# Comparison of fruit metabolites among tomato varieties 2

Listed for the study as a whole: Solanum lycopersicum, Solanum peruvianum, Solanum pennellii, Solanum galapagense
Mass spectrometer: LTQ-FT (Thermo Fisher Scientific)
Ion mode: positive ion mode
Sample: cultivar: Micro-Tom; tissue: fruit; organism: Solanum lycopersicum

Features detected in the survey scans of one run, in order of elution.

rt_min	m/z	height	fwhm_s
53.99	1132.745	1.1e4	71
53.99	1124.722	1.1e4	14
53.99	1126.693	1.1e4	33
53.99	610.215	7.6e3	83
54.02	1123.644	3.0e4	61
54.02	308.001	3.0e4	29
54.02	810.436	6.1e3	9
54.02	1118.689	5.6e3	52
54.05	781.541	9.7e3	22
54.05	376.023	6.5e3	38
54.08	1140.621	1.0e4	13
54.08	818.917	9.6e3	22
54.11	783.554	7.0e3	20
54.14	540.448	5.4e3	14
54.17	309.999	2.4e4	31
54.17	964.627	9.3e3	11
54.20	818.416	9.3e3	31
54.20	1103.702	9.0e3	11
54.23	1101.660	7.8e3	27
54.26	787.610	7.4e3	18
54.26	1139.696	5.9e3	13
54.26	236.178	5.0e3	14
54.38	818.918	7.5e3	18
54.38	610.214	6.4e3	23
54.41	308.001	2.2e4	15
54.41	415.450	8.2e3	31
54.41	380.044	7.8e3	30
54.41	610.261	6.3e3	26
54.44	530.385	1.2e4	42
54.50	1090.680	1.6e4	43
54.53	482.401	1.5e4	43
54.53	810.939	8.7e3	21
54.53	378.021	7.4e3	41
54.53	541.273	5.4e3	15
54.53	376.050	5.0e3	34
54.59	783.556	7.9e3	42
54.66	266.233	1.1e4	35
54.66	530.386	9.2e3	21
54.66	1428.107	8.2e3	16
54.66	608.269	7.0e3	42
54.66	1140.623	5.3e3	18
54.69	714.538	3.0e4	29
54.69	715.572	6.3e3	16
54.69	1118.691	5.9e3	19
54.72	309.999	2.2e4	18
54.72	397.267	1.1e4	12
54.72	1322.841	8.9e3	25
54.72	143.060	6.7e3	18
54.72	237.188	6.5e3	10
54.76	964.630	1.4e4	16
54.76	736.541	7.0e3	16
54.79	1133.750	1.1e4	19
54.79	1168.197	7.3e3	12
54.79	235.175	5.2e3	36
54.82	716.523	4.2e3	16
54.85	397.267	1.2e4	14
54.85	377.048	7.5e3	33
54.85	378.047	5.9e3	47
54.85	780.523	5.0e3	16
54.89	782.543	1.1e4	10
54.89	1495.764	8.4e3	19
54.89	1429.114	6.5e3	18
54.92	1124.725	7.9e3	21
54.92	782.589	6.1e3	16
55.05	553.264	4.8e4	15
55.05	415.199	3.8e4	13
55.05	415.450	2.7e4	18
55.05	545.948	2.4e4	19
55.05	540.957	8.7e3	11
55.05	377.033	4.6e3	16
55.07	311.995	4.1e4	7
55.07	540.604	3.6e4	10
55.07	382.030	2.0e4	37
55.07	540.622	1.9e4	13
55.07	1080.561	1.6e4	14
55.07	843.462	1.0e4	13
55.07	561.941	8.7e3	14
55.07	540.964	7.3e3	10
55.07	1123.607	4.5e3	23
55.07	1101.660	4.3e3	12
55.10	810.379	3.2e4	8
55.10	1081.234	1.5e4	11
55.10	611.278	1.2e4	66
55.10	612.293	1.0e4	44
55.10	376.023	6.5e3	49
55.13	610.263	1.3e4	14
55.13	1139.673	8.3e3	15
55.15	311.002	3.6e4	10
55.15	1114.569	1.4e4	13
55.15	810.882	1.1e4	14
55.15	309.987	5.4e3	17
55.18	309.005	6.6e4	12
55.18	553.253	1.2e4	23
55.21	553.933	1.3e4	14
55.26	308.009	5.2e3	24
55.26	1217.547	4.6e3	11
55.31	811.390	1.3e4	6
55.31	310.997	7.7e3	6
55.33	265.955	4.5e4	12
55.36	309.005	5.9e4	18
